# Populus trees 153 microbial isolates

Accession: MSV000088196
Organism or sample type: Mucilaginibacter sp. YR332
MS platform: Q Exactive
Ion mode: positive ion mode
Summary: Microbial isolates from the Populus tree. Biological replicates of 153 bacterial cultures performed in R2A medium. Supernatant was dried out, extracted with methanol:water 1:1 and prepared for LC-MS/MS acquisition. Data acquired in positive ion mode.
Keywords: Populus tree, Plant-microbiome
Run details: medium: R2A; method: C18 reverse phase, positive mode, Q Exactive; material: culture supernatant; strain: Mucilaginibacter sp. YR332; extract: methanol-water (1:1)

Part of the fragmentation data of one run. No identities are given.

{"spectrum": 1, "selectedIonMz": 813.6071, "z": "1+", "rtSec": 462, "moz": [144.1022, 165.1026, 183.1133, 201.1237, 202.1271, 243.1344, 244.1383, 283.1293, 361.2447, 371.3639, 401.2403, 443.2508, 453.3695, 571.4803, 572.4825], "y": [4, 4, 4, 81, 4, 100, 8, 4, 3, 29, 9, 6, 8, 21, 5]}

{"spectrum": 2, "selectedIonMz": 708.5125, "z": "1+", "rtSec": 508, "moz": [123.0805, 439.2039, 495.2667, 496.2705, 551.3294, 552.3326, 607.3922, 608.3959, 663.4547, 664.4572], "y": [3, 6, 73, 14, 100, 25, 65, 15, 14, 6]}

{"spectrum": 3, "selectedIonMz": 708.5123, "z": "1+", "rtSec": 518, "moz": [439.2039, 495.2670, 496.2697, 551.3294, 552.3332, 607.3923, 608.3961, 663.4551, 664.4579], "y": [6, 59, 13, 100, 19, 55, 19, 16, 6]}

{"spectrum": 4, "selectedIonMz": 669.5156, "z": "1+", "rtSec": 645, "moz": [123.0416, 158.9644, 181.0838, 209.0790, 226.9519, 237.1102, 243.9422, 322.8501, 362.9277, 397.1838, 427.2916, 427.3136, 428.2943, 430.9136, 571.4713, 601.4780, 669.5165], "y": [1, 3, 1, 1, 7, 1, 1, 1, 1, 1, 15, 1, 2, 1, 1, 1, 100]}
